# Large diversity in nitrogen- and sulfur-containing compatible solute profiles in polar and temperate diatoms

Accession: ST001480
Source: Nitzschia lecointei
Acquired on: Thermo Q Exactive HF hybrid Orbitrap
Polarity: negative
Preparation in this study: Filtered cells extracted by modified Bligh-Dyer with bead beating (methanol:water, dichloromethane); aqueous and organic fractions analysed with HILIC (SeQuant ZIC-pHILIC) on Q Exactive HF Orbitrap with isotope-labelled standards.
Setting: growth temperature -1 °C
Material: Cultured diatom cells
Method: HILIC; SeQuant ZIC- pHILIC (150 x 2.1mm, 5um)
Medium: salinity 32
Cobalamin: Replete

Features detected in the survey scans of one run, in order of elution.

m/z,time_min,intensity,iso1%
339.034,10.07,1.6e5,-
60.947,10.08,3.1e5,-
214.080,10.10,2.1e5,-
78.958,10.11,2.4e5,-
207.051,10.11,1.7e5,-
339.046,10.11,1.4e5,-
171.006,10.13,2.8e5,-
61.036,10.13,2.3e5,-
284.268,10.13,8.2e4,-
123.901,10.16,2.5e5,-
78.918,10.16,7.9e4,-
172.062,10.17,1.7e5,-
242.895,10.17,1.2e5,-
111.019,10.17,8.5e4,-
179.056,10.18,1.4e5,-
242.901,10.18,1.3e5,-
87.019,10.20,1.0e5,-
152.995,10.21,4.8e5,-
144.981,10.21,2.8e5,-
227.500,10.21,1.7e5,-
171.011,10.21,1.0e5,-
60.869,10.23,6.7e5,-
92.024,10.23,6.0e5,-
183.014,10.23,4.8e5,-
163.062,10.23,4.4e5,-
171.067,10.23,3.9e5,-
134.035,10.23,3.5e5,-
61.027,10.23,2.9e5,-
177.078,10.23,2.1e5,-
198.078,10.23,1.9e5,-
72.016,10.23,1.6e5,-
202.073,10.23,1.4e5,-
80.011,10.23,8.2e4,-
136.051,10.24,6.1e5,-
195.033,10.24,6.0e5,-
82.040,10.24,5.2e5,-
150.066,10.24,4.0e5,-
123.055,10.24,4.0e5,-
118.040,10.24,3.9e5,-
133.051,10.24,3.6e5,-
110.035,10.24,3.5e5,-
159.067,10.24,3.3e5,-
95.024,10.24,2.7e5,-
107.024,10.24,2.6e5,-
110.993,10.24,1.8e5,-
88.003,10.24,1.8e5,-
119.016,10.24,1.7e5,-
146.071,10.24,1.7e5,-
201.077,10.24,1.7e5,-
190.073,10.24,1.2e5,-
465.111,10.24,1.1e5,-
463.114,10.26,4.3e5,-
141.001,10.26,1.5e5,-
237.025,10.27,5.1e5,-
329.074,10.27,2.3e5,-
731.195,10.27,1.4e5,-
124.006,10.29,4.7e5,-
597.154,10.29,3.4e5,-
102.055,10.29,2.3e5,-
198.992,10.29,2.2e5,-
282.102,10.29,1.4e5,-
129.003,10.30,4.3e5,-
60.979,10.30,2.0e5,-
73.028,10.30,1.6e5,-
253.003,10.30,1.4e5,-
320.173,10.30,1.3e5,-
96.008,10.30,1.2e5,-
61.998,10.32,1.9e5,-
169.098,10.32,1.7e5,-
116.934,10.32,1.1e5,-
130.027,10.32,8.6e4,-
185.012,10.32,8.3e4,-
301.805,10.32,8.2e4,-
283.637,10.32,8.1e4,-
101.023,10.33,4.2e5,-
111.055,10.33,2.7e5,-
191.056,10.33,9.4e4,-
177.040,10.35,1.3e5,-
87.019,10.35,9.5e4,-
61.005,10.38,2.2e5,-
84.008,10.38,1.5e5,-
61.115,10.39,7.2e5,-
145.051,10.39,6.4e5,-
130.040,10.39,4.8e5,-
227.496,10.39,1.9e5,-
133.040,10.39,1.0e5,-
60.869,10.40,6.4e5,-
61.017,10.40,3.9e5,-
339.904,10.40,1.9e5,-
287.192,10.40,1.4e5,-
87.044,10.40,1.0e5,-
61.016,10.42,4.8e5,-
119.034,10.42,1.6e5,-
328.126,10.43,2.4e5,-
209.066,10.45,2.1e5,-
193.014,10.45,1.6e5,-
173.046,10.46,1.6e5,-
203.093,10.46,1.3e5,-
347.084,10.48,1.3e5,-
275.063,10.49,2.4e5,-
